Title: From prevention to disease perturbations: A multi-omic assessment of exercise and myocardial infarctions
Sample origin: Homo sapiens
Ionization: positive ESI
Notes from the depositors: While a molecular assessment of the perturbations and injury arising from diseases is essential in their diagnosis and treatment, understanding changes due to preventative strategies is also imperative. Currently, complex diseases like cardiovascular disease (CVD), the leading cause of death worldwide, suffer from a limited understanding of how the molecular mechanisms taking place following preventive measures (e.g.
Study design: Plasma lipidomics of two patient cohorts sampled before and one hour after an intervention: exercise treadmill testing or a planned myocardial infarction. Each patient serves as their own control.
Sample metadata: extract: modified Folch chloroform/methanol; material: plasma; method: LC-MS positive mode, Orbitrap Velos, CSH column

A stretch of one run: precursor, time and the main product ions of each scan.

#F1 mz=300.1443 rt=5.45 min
282.124 : 100.0%; 283.197 : 55.4%; 240.011 : 31.2%; 259.007 : 20.8%; 272.304 : 20.5%;
268.214 : 12.2%; 200.249 : 11.2%; 242.141 : 10.2%; 203.154 : 10.1%; 254.230 : 8.9%;
214.931 : 8.5%; 212.903 : 8.2%; 253.217 : 6.9%; 170.182 : 6.5%; 240.796 : 6.4%;
153.091 : 5.8%; 177.191 : 5.6%; 271.203 : 5.1%; 263.970 : 4.8%; 137.003 : 4.5%

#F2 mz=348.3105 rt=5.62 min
256.307 : 100.0%; 300.296 : 51.2%; 330.359 : 41.4%; 166.150 : 33.9%; 122.088 : 23.8%;
86.084 : 9.7%; 268.265 : 7.8%; 87.117 : 6.9%; 331.245 : 6.4%; 304.295 : 6.1%;
260.298 : 5.4%; 162.209 : 5.1%; 113.039 : 4.8%

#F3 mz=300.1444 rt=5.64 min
282.228 : 100.0%; 132.127 : 37.1%; 272.206 : 35.4%; 283.186 : 34.0%; 281.230 : 28.8%;
242.064 : 25.5%; 240.117 : 22.0%; 258.198 : 15.6%; 93.026 : 13.2%; 258.961 : 12.6%;
253.069 : 12.3%; 129.050 : 11.2%; 268.229 : 10.4%; 239.159 : 10.3%; 168.084 : 9.6%;
264.812 : 8.6%; 207.182 : 7.5%; 181.102 : 7.2%; 193.994 : 7.1%; 240.898 : 7.0%;
254.122 : 6.8%; 173.143 : 6.8%; 144.031 : 6.6%; 175.182 : 6.1%; 120.033 : 5.8%;
163.156 : 5.8%; 263.290 : 5.5%; 153.848 : 5.4%

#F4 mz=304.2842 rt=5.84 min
256.237 : 100.0%; 122.063 : 36.5%; 286.241 : 31.7%; 74.044 : 5.8%; 118.136 : 4.4%;
242.275 : 4.2%

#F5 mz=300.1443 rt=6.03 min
282.248 : 100.0%; 283.283 : 44.0%; 240.305 : 15.1%; 226.194 : 14.2%; 239.302 : 11.4%;
272.318 : 10.0%; 255.785 : 8.7%; 188.202 : 7.7%; 176.196 : 6.1%; 200.195 : 5.8%;
245.233 : 5.7%; 258.985 : 5.4%; 263.181 : 5.3%; 179.191 : 4.6%; 265.276 : 4.3%;
243.970 : 4.2%

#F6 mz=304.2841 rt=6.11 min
256.223 : 100.0%; 122.055 : 54.4%; 286.249 : 35.6%; 74.053 : 9.8%; 117.091 : 6.1%;
116.051 : 6.1%; 118.104 : 5.0%

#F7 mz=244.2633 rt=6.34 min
226.264 : 100.0%; 62.033 : 12.5%; 71.083 : 4.7%

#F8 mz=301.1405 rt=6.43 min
301.144 : 100.0%; 282.168 : 58.2%; 283.269 : 41.2%; 241.166 : 18.3%; 240.190 : 15.6%;
245.111 : 13.8%; 227.152 : 6.2%; 255.254 : 5.0%; 257.187 : 4.8%; 198.008 : 4.2%;
104.084 : 3.9%; 231.201 : 3.2%; 256.152 : 3.2%; 200.054 : 3.2%; 220.268 : 3.1%;
284.250 : 3.0%; 215.118 : 2.9%; 242.223 : 2.6%; 199.158 : 2.6%

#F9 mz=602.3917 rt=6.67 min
104.107 : 100.0%; 483.248 : 24.7%; 184.074 : 12.6%; 486.284 : 10.4%; 133.085 : 9.7%;
542.319 : 7.2%; 543.182 : 6.1%; 221.006 : 5.9%; 266.063 : 5.1%; 502.325 : 4.5%;
240.099 : 4.2%

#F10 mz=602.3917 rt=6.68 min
544.309 : 100.0%; 585.387 : 20.8%; 542.273 : 17.2%; 584.390 : 8.2%; 543.138 : 8.1%

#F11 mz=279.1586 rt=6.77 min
205.042 : 100.0%; 149.033 : 20.0%; 247.236 : 10.9%

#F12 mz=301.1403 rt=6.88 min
283.237 : 100.0%; 282.281 : 42.6%; 245.030 : 34.1%; 240.229 : 31.9%; 255.230 : 28.6%;
254.294 : 24.0%; 241.285 : 21.5%; 244.199 : 15.9%; 259.122 : 15.0%; 215.073 : 10.3%;
269.322 : 9.7%; 201.197 : 8.3%; 173.135 : 7.9%; 113.058 : 7.8%; 199.165 : 7.7%;
203.257 : 7.3%; 149.169 : 7.2%; 171.113 : 7.0%; 259.990 : 6.9%; 121.126 : 6.4%;
284.100 : 6.2%; 189.107 : 5.9%; 257.083 : 5.7%; 273.217 : 5.7%; 123.119 : 5.5%;
243.037 : 5.5%; 268.232 : 5.5%; 229.134 : 5.5%

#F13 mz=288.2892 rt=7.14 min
106.044 : 100.0%; 88.098 : 19.1%; 270.330 : 12.7%

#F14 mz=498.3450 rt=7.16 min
479.320 : 100.0%; 184.031 : 74.7%; 185.030 : 22.1%; 480.299 : 21.9%; 186.023 : 5.1%

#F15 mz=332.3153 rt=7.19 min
332.313 : 100.0%; 284.286 : 62.8%; 314.296 : 31.6%; 122.058 : 28.0%; 270.231 : 8.4%;
118.093 : 3.4%; 74.061 : 3.0%

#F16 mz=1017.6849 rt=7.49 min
184.073 : 100.0%; 496.340 : 31.6%; 104.107 : 22.8%; 522.356 : 14.2%; 478.329 : 6.0%

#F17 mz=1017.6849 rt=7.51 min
522.337 : 100.0%; 496.334 : 92.2%; 625.414 : 32.5%; 478.300 : 16.5%; 504.313 : 14.0%;
599.406 : 12.3%; 520.302 : 10.1%; 519.315 : 8.9%; 521.363 : 7.6%; 510.328 : 7.5%;
536.353 : 6.0%; 679.391 : 4.6%; 518.305 : 4.1%

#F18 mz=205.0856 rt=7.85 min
134.935 : 100.0%; 143.062 : 81.0%; 135.118 : 79.2%; 173.876 : 71.7%

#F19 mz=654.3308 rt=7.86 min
184.073 : 100.0%; 463.224 : 18.4%; 581.248 : 18.2%; 525.172 : 12.9%; 104.107 : 11.3%;
524.269 : 7.1%; 153.136 : 5.8%; 108.084 : 5.7%; 135.170 : 5.6%; 202.221 : 5.5%;
204.002 : 5.0%; 170.133 : 4.9%; 251.855 : 4.5%

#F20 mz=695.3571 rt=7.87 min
184.073 : 100.0%; 185.077 : 16.9%; 639.349 : 15.3%; 307.261 : 5.4%; 308.267 : 4.4%

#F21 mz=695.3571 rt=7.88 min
639.437 : 100.0%; 184.029 : 99.5%; 677.531 : 54.7%; 678.572 : 49.7%; 637.354 : 24.8%;
676.695 : 20.8%; 659.352 : 13.9%; 185.103 : 13.4%; 610.300 : 10.1%; 635.398 : 9.5%;
663.644 : 9.0%; 307.247 : 9.0%; 613.462 : 8.6%; 643.470 : 8.3%; 308.312 : 8.0%;
592.003 : 7.7%; 660.596 : 7.0%; 412.682 : 6.0%; 571.508 : 5.9%; 634.451 : 5.9%;
657.342 : 5.5%; 533.518 : 5.2%; 532.478 : 5.0%; 649.343 : 4.9%; 601.548 : 4.9%;
542.412 : 4.9%; 529.341 : 4.8%; 544.369 : 4.6%

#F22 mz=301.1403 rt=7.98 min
283.176 : 100.0%; 282.259 : 82.6%; 245.258 : 45.4%; 273.253 : 31.8%; 259.183 : 23.5%;
240.136 : 20.5%; 241.045 : 19.8%; 284.213 : 16.1%; 243.254 : 14.2%; 197.178 : 12.7%;
268.282 : 11.6%; 260.064 : 11.1%; 269.212 : 10.2%; 255.294 : 9.4%; 183.170 : 8.3%;
163.065 : 8.2%; 231.202 : 7.7%; 137.028 : 7.5%; 205.158 : 7.0%; 185.177 : 6.5%;
90.125 : 5.9%; 191.166 : 5.7%; 149.053 : 5.5%; 265.236 : 5.5%; 121.074 : 4.8%;
171.108 : 4.7%; 196.000 : 4.2%; 242.254 : 4.1%

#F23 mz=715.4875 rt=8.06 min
657.426 : 100.0%; 655.400 : 95.4%; 658.457 : 89.8%; 697.392 : 88.1%; 698.501 : 56.2%;
679.396 : 56.1%; 639.215 : 54.7%; 617.440 : 31.7%; 656.434 : 28.6%; 630.506 : 28.4%;
696.385 : 23.1%; 532.496 : 23.0%; 611.618 : 22.7%; 612.356 : 21.0%; 570.439 : 20.0%;
283.310 : 18.9%; 651.835 : 18.3%; 533.324 : 18.1%; 595.579 : 17.0%; 646.844 : 15.5%;
559.129 : 15.3%; 625.415 : 13.8%; 633.573 : 12.2%; 553.408 : 12.0%; 652.607 : 11.7%;
473.320 : 11.2%; 515.966 : 11.2%; 575.482 : 11.1%

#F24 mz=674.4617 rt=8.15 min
601.231 : 100.0%; 657.361 : 76.5%; 545.341 : 65.5%; 656.398 : 25.9%; 639.494 : 24.4%;
583.383 : 12.8%; 544.580 : 10.2%; 527.226 : 9.2%; 615.432 : 8.7%; 504.407 : 6.5%;
589.270 : 5.8%; 658.048 : 5.6%; 614.402 : 5.3%; 599.907 : 5.2%; 184.024 : 5.1%;
671.396 : 4.9%

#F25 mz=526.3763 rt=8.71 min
508.351 : 100.0%; 183.996 : 78.5%; 185.051 : 34.5%; 507.381 : 25.1%; 186.047 : 19.9%;
509.333 : 11.7%; 506.480 : 5.1%; 327.273 : 4.8%

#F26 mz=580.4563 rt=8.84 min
321.167 : 100.0%; 561.493 : 23.6%; 562.491 : 21.5%; 571.219 : 19.6%; 301.170 : 12.2%;
265.126 : 6.5%; 302.138 : 5.9%; 398.247 : 4.5%

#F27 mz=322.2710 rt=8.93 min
322.268 : 100.0%; 304.269 : 75.7%; 305.299 : 73.9%; 303.360 : 45.7%; 265.105 : 42.0%;
195.049 : 34.0%; 287.186 : 20.2%; 293.744 : 19.0%; 276.997 : 18.9%; 168.187 : 16.9%;
152.194 : 15.1%; 196.198 : 14.6%; 233.177 : 14.4%; 269.152 : 12.3%; 280.263 : 11.6%;
281.279 : 11.6%; 279.118 : 11.4%; 187.086 : 11.4%; 99.137 : 10.0%; 263.277 : 8.9%;
208.974 : 8.8%; 267.210 : 8.1%; 184.107 : 7.8%; 259.140 : 7.6%; 221.259 : 7.4%;
266.031 : 7.4%; 246.206 : 6.9%; 216.142 : 6.7%

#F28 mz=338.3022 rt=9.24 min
306.195 : 100.0%; 321.315 : 52.2%; 320.224 : 42.2%; 303.225 : 30.3%; 319.155 : 19.5%;
335.161 : 16.8%; 278.119 : 9.0%; 156.138 : 8.4%; 185.081 : 8.4%; 280.328 : 8.1%;
302.054 : 7.3%; 336.110 : 7.1%; 119.049 : 7.1%; 275.185 : 7.0%; 170.168 : 6.5%;
223.247 : 5.8%; 226.087 : 5.5%; 331.035 : 5.3%; 188.947 : 5.3%; 262.055 : 5.2%;
212.239 : 5.0%; 111.143 : 5.0%; 124.129 : 4.9%; 266.255 : 4.9%; 255.048 : 4.9%;
171.027 : 4.8%; 217.154 : 4.4%; 184.211 : 4.3%

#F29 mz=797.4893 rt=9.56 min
678.451 : 100.0%; 422.212 : 44.9%; 704.432 : 22.8%; 292.149 : 21.2%; 184.073 : 8.6%;
380.163 : 7.0%; 404.200 : 7.0%; 164.921 : 7.0%; 410.355 : 4.9%; 527.344 : 4.9%;
509.218 : 4.8%; 373.239 : 4.7%; 522.143 : 4.7%; 192.795 : 4.7%; 330.720 : 4.7%;
661.002 : 4.6%; 465.233 : 4.6%; 107.018 : 4.5%; 97.129 : 4.4%; 165.049 : 4.4%;
359.882 : 4.4%; 193.028 : 4.4%; 650.663 : 4.3%; 201.026 : 4.3%; 600.751 : 4.3%;
666.869 : 4.3%; 112.872 : 4.2%; 154.039 : 4.2%

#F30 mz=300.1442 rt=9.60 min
283.281 : 100.0%; 239.946 : 19.3%; 256.190 : 18.2%; 202.249 : 13.5%; 243.267 : 12.6%;
189.094 : 12.6%; 141.188 : 8.5%; 263.175 : 6.6%; 210.243 : 6.6%; 199.010 : 5.8%;
258.122 : 5.5%; 257.072 : 4.2%; 271.246 : 4.2%; 162.157 : 4.0%
